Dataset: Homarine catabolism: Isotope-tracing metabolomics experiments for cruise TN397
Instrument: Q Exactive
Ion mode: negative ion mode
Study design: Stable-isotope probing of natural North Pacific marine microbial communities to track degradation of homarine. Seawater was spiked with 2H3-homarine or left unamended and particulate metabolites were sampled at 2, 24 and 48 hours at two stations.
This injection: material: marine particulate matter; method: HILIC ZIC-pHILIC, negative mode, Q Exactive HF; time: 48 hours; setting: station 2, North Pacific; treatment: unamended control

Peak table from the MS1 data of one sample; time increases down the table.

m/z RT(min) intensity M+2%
188.094 6.76 4.6e5 -
123.067 6.76 4.6e5 -
115.050 6.76 4.4e5 -
122.071 6.76 4.3e5 -
149.082 6.76 4.2e5 -
89.013 6.76 4.2e5 -
150.030 6.76 4.2e5 -
114.019 6.76 4.1e5 -
138.030 6.76 4.0e5 -
230.105 6.76 4.0e5 -
125.071 6.76 3.9e5 -
228.089 6.76 3.9e5 -
199.074 6.76 3.9e5 -
159.030 6.76 3.8e5 -
239.106 6.76 3.7e5 -
147.031 6.76 3.7e5 -
119.061 6.76 3.7e5 -
74.024 6.76 3.7e5 -
137.071 6.76 3.6e5 -
126.030 6.76 3.6e5 -
176.057 6.76 3.5e5 -
80.024 6.76 3.4e5 -
196.062 6.76 3.4e5 -
110.024 6.76 3.3e5 -
96.008 6.76 3.3e5 -
191.057 6.76 3.2e5 -
93.045 6.76 3.1e5 -
84.008 6.76 2.9e5 -
95.060 6.76 2.8e5 -
200.058 6.76 2.8e5 -
142.040 6.76 2.7e5 -
189.089 6.76 2.7e5 -
87.008 6.76 2.6e5 -
210.078 6.76 2.6e5 -
85.040 6.76 2.6e5 -
143.035 6.76 2.5e5 -
183.067 6.76 2.4e5 -
101.035 6.76 2.4e5 -
169.098 6.76 2.4e5 -
100.039 6.76 2.4e5 -
72.992 6.76 2.4e5 -
169.051 6.76 2.2e5 -
119.035 6.76 2.2e5 -
172.957 6.76 2.1e5 -
156.056 6.76 2.1e5 -
79.029 6.76 2.0e5 -
88.003 6.76 1.9e5 -
115.029 6.76 1.9e5 -
242.105 6.76 1.9e5 -
100.003 6.76 1.8e5 -
76.003 6.76 1.8e5 -
79.956 6.76 1.7e5 -
116.034 6.76 1.7e5 -
117.045 6.76 1.7e5 -
187.098 6.76 1.6e5 -
96.019 6.76 1.6e5 -
112.014 6.76 1.5e5 -
87.019 6.76 1.4e5 -
308.048 6.76 1.4e5 -
84.044 6.76 1.4e5 -
129.030 6.76 1.1e5 -
61.036 6.76 1.1e5 -
78.918 6.76 8.3e4 -
214.081 6.77 9.2e4 -
194.906 6.77 6.4e4 -
124.990 6.79 3.9e5 -
114.935 6.82 5.9e4 -
139.937 6.82 5.3e4 -
76.969 6.87 5.7e5 -
61.037 6.87 8.2e4 -
238.128 6.88 6.0e4 -
61.027 6.90 7.8e4 -
149.046 6.93 2.2e5 -
144.056 6.93 2.0e5 -
189.078 6.93 1.8e5 -
146.035 6.93 1.5e5 -
198.078 6.93 1.5e5 -
202.073 6.93 1.3e5 -
174.078 6.93 1.2e5 -
188.057 6.93 8.1e4 -
88.987 6.93 5.0e4 -
118.040 6.94 5.5e5 -
66.009 6.94 5.2e5 -
147.067 6.94 4.6e5 -
157.051 6.94 4.5e5 -
150.067 6.94 4.2e5 -
159.067 6.94 4.0e5 -
90.009 6.94 3.6e5 -
97.040 6.94 3.3e5 -
160.062 6.94 2.8e5 -
135.067 6.94 2.8e5 -
146.072 6.94 2.2e5 -
172.062 6.94 2.0e5 -
133.040 6.94 1.7e5 -
216.089 6.94 1.7e5 -
184.062 6.94 1.6e5 -
200.094 6.94 1.5e5 -
158.046 6.94 1.4e5 -
225.089 6.94 1.4e5 -
94.040 6.94 1.3e5 -
213.089 6.94 1.2e5 -
112.040 6.94 1.1e5 -
191.093 6.94 8.8e4 -
239.106 6.94 7.7e4 -
84.044 6.94 5.2e4 -
61.002 6.99 1.6e5 -
79.956 7.00 3.5e5 -
106.980 7.00 2.6e5 -
250.990 7.00 6.9e4 -
272.972 7.00 6.6e4 -
159.029 7.02 2.1e5 -
211.912 7.02 6.4e4 -
125.990 7.03 1.6e5 -
68.024 7.03 6.1e4 -
135.030 7.05 4.3e5 -
336.080 7.05 8.9e4 -
493.096 7.05 5.3e4 -
337.907 7.06 6.3e4 -
174.067 7.06 4.8e4 -
151.062 7.08 7.3e4 -
85.040 7.08 5.7e4 -
150.016 7.11 7.6e4 -
215.010 7.11 5.3e4 -
61.115 7.12 2.6e5 -
199.170 7.12 5.9e4 -
61.002 7.14 3.1e5 -
61.027 7.14 1.0e5 -
84.027 7.14 6.6e4 -
157.012 7.14 5.4e4 -
119.034 7.15 5.9e4 -
103.039 7.17 8.8e4 -
114.935 7.17 7.6e4 -
158.047 7.17 7.4e4 -
107.049 7.17 5.4e4 -
78.966 7.17 4.6e4 -
76.987 7.19 2.8e5 -
61.998 7.19 1.3e5 -
146.055 7.19 8.0e4 -
184.062 7.19 5.9e4 -
139.051 7.19 5.2e4 -
239.106 7.19 5.0e4 -
216.089 7.19 4.6e4 -
148.043 7.20 3.2e5 -
298.957 7.20 1.2e5 -
139.937 7.20 6.7e4 -
61.043 7.20 6.1e4 -
98.966 7.22 1.8e5 -
112.998 7.22 1.3e5 -
61.027 7.22 1.0e5 -
214.080 7.23 1.0e5 -
164.046 7.23 6.8e4 -
129.055 7.23 6.6e4 -
213.089 7.23 5.8e4 -
96.008 7.25 7.4e4 -
82.960 7.25 7.0e4 -
272.972 7.25 6.1e4 -
109.005 7.26 1.3e5 -
140.046 7.26 6.5e4 -
61.009 7.26 5.8e4 -
123.966 7.26 5.0e4 -
93.033 7.28 4.9e5 -
68.024 7.28 8.0e4 -
239.140 7.28 7.3e4 -
117.091 7.28 5.6e4 -
123.019 7.28 4.9e4 -
210.059 7.29 1.5e5 -
61.004 7.29 9.3e4 -
122.975 7.31 1.0e5 -
226.083 7.31 9.4e4 -
471.944 7.31 7.9e4 -
293.177 7.31 6.6e4 -
204.088 7.31 5.8e4 -
91.021 7.34 3.3e5 -
214.081 7.35 1.1e5 -
239.107 7.35 4.6e4 -
215.074 7.37 1.6e5 -
174.078 7.37 5.8e4 -
76.003 7.38 9.2e4 -
192.088 7.38 5.6e4 -
120.019 7.38 4.9e4 -
61.017 7.40 4.3e5 -
79.029 7.41 9.3e4 -
94.040 7.41 8.4e4 -
210.078 7.41 5.8e4 -
112.039 7.41 5.8e4 -
146.055 7.41 4.9e4 -
115.050 7.41 4.6e4 -
146.972 7.43 5.1e4 -
337.906 7.43 4.6e4 -
326.059 7.44 1.8e5 -
61.036 7.44 1.2e5 -
77.968 7.44 4.7e4 -
76.987 7.47 2.6e5 -
134.046 7.47 5.6e4 -
185.083 7.47 4.6e4 -
61.010 7.49 4.7e4 -
239.140 7.50 6.9e4 -
61.001 7.52 4.7e5 -
162.041 7.52 3.2e5 -
283.130 7.52 8.2e4 -
151.039 7.52 5.7e4 -
107.037 7.52 5.6e4 -
119.034 7.53 4.8e4 -
112.014 7.55 4.8e4 -
61.017 7.56 5.0e5 -
96.969 7.58 3.9e5 -
140.046 7.59 7.1e4 -
104.024 7.61 7.6e4 -
471.944 7.61 5.2e4 -
146.045 7.62 1.2e5 -
179.057 7.62 5.4e4 -
155.082 7.64 1.8e5 -
135.067 7.64 1.5e5 -
61.037 7.64 1.0e5 -
101.035 7.64 7.7e4 -
139.051 7.64 5.2e4 -
130.040 7.65 4.0e5 -
122.035 7.65 3.7e5 -
90.009 7.65 3.2e5 -
110.043 7.65 1.0e5 -
216.089 7.65 8.7e4 -
183.067 7.65 7.8e4 -
151.062 7.65 7.2e4 -
225.089 7.65 7.1e4 -
123.067 7.65 6.3e4 -
150.030 7.65 6.2e4 -
120.019 7.65 5.5e4 -
110.024 7.65 5.5e4 -
185.083 7.65 5.5e4 -
174.067 7.65 5.1e4 -
200.057 7.65 5.1e4 -
84.027 7.65 5.1e4 -
76.003 7.67 8.4e4 -
170.996 7.68 1.1e5 -
158.046 7.68 7.3e4 -
210.078 7.68 6.2e4 -
119.035 7.68 4.8e4 -
164.082 7.68 4.7e4 -
109.051 7.68 4.6e4 -
203.093 7.68 4.4e4 -
61.043 7.70 4.8e4 -
151.039 7.70 4.7e4 -
96.969 7.71 4.1e5 -
200.094 7.71 6.7e4 -
180.052 7.71 6.6e4 -
172.957 7.73 1.9e5 -
165.078 7.73 6.9e4 -
99.055 7.73 4.5e4 -
302.001 7.74 9.8e4 -
213.074 7.74 9.7e4 -
154.947 7.74 5.5e4 -
171.067 7.76 2.6e5 -
76.987 7.76 2.2e5 -
172.062 7.76 1.3e5 -
108.039 7.76 1.0e5 -
104.024 7.76 9.1e4 -
184.062 7.76 9.0e4 -
150.016 7.76 8.2e4 -
123.019 7.76 7.1e4 -
94.040 7.76 7.0e4 -
174.078 7.76 6.4e4 -
201.078 7.76 5.1e4 -
112.039 7.76 5.0e4 -
94.004 7.76 4.8e4 -
131.035 7.77 4.2e5 -
157.051 7.77 3.1e5 -
203.082 7.77 2.4e5 -
108.019 7.77 1.8e5 -
135.055 7.77 8.9e4 -
138.030 7.77 7.5e4 -
164.046 7.77 5.2e4 -
191.093 7.77 4.8e4 -
239.107 7.77 4.6e4 -
293.177 7.77 4.5e4 -
254.882 7.82 5.1e4 -
76.990 7.82 4.9e4 -
107.049 7.83 5.6e4 -
109.005 7.87 5.3e4 -
93.000 7.88 4.8e4 -
76.003 7.90 7.9e4 -
160.062 7.90 7.9e4 -
158.072 7.90 4.5e4 -
77.969 7.91 5.6e4 -
107.043 7.93 3.8e5 -
114.055 7.93 4.4e4 -
119.024 7.94 1.0e5 -
139.050 7.94 7.4e4 -
188.057 7.94 5.1e4 -
112.039 7.94 4.7e4 -
185.022 7.95 1.3e5 -
168.049 7.97 1.2e5 -
116.024 7.98 1.4e5 -
98.035 7.98 9.7e4 -
120.019 7.98 5.7e4 -
183.067 7.98 5.3e4 -
94.040 7.98 4.8e4 -
88.039 8.00 1.1e5 -
61.037 8.00 7.1e4 -
239.140 8.00 5.7e4 -
144.975 8.00 5.5e4 -
140.046 8.01 8.6e4 -
235.121 8.01 5.8e4 -
174.067 8.04 7.0e4 -
199.170 8.04 5.7e4 -
123.988 8.04 4.7e4 -
117.074 8.06 1.1e5 -
173.093 8.07 7.2e4 -
84.019 8.07 7.2e4 -
258.099 8.07 4.7e4 -
102.055 8.09 3.3e5 -
122.035 8.09 3.3e5 -
137.035 8.09 1.3e5 -
161.083 8.09 9.1e4 -
78.905 8.09 6.7e4 -
61.036 8.10 1.6e5 -
275.924 8.10 1.1e5 -
78.955 8.10 7.2e4 -
197.996 8.12 2.9e5 -
277.922 8.12 1.9e5 -
61.027 8.12 1.4e5 -
279.920 8.12 1.0e5 -
305.680 8.12 7.8e4 -
107.037 8.12 7.8e4 -
180.842 8.13 3.9e5 -
80.877 8.13 1.8e5 -
235.912 8.13 1.1e5 -
152.002 8.13 7.1e4 -
195.998 8.15 2.1e5 -
213.074 8.15 1.1e5 -
157.012 8.16 8.1e4 -
129.055 8.16 5.6e4 -
266.090 8.18 2.1e5 -
237.909 8.18 7.1e4 -
214.081 8.19 1.2e5 -
218.896 8.19 1.2e5 -
162.840 8.19 1.0e5 -
78.905 8.19 8.4e4 -
284.268 8.19 8.0e4 -
109.005 8.19 7.0e4 -
135.970 8.19 6.1e4 -
123.963 8.19 6.0e4 -
78.881 8.21 1.5e5 -
303.681 8.21 1.4e5 -
77.968 8.21 1.1e5 -
198.078 8.21 7.1e4 -
135.030 8.22 1.8e5 -
80.902 8.22 1.1e5 -
182.824 8.24 3.0e5 -
74.993 8.24 2.8e5 -
256.237 8.24 7.6e4 -
107.049 8.24 5.5e4 -
127.050 8.25 8.5e4 -
79.956 8.25 6.5e4 -
347.000 8.27 2.5e5 -
180.826 8.27 1.7e5 -
184.822 8.27 1.6e5 -
332.860 8.27 8.0e4 -
173.093 8.27 6.7e4 -
178.844 8.28 4.2e5 -
348.998 8.28 2.1e5 -
160.842 8.28 1.8e5 -
94.913 8.28 1.5e5 -
61.998 8.28 1.4e5 -
115.039 8.28 1.0e5 -
264.737 8.28 9.0e4 -
117.091 8.28 8.1e4 -
143.920 8.28 5.6e4 -
61.115 8.30 3.3e5 -
158.844 8.30 1.2e5 -
138.022 8.30 1.1e5 -
253.884 8.30 8.6e4 -
177.869 8.30 8.0e4 -
135.970 8.30 5.9e4 -
301.889 8.31 2.0e5 -
177.078 8.31 1.8e5 -
172.062 8.31 1.6e5 -
84.019 8.31 1.4e5 -
72.992 8.31 1.4e5 -
80.954 8.31 1.4e5 -
160.062 8.31 1.3e5 -
78.954 8.31 1.2e5 -
164.046 8.31 8.9e4 -
61.017 8.33 5.3e5 -
78.955 8.33 8.0e4 -
162.078 8.36 9.8e4 -
190.073 8.36 9.0e4 -
216.089 8.36 8.1e4 -
174.078 8.36 7.7e4 -
290.007 8.36 7.7e4 -
91.039 8.36 7.6e4 -
171.138 8.36 7.5e4 -
122.035 8.38 3.0e5 -
61.036 8.38 1.5e5 -
184.062 8.39 7.4e4 -
292.005 8.39 6.2e4 -
96.976 8.41 4.2e5 -
152.995 8.41 3.4e5 -
115.075 8.41 3.1e5 -
96.984 8.42 1.1e5 -
95.975 8.42 9.5e4 -
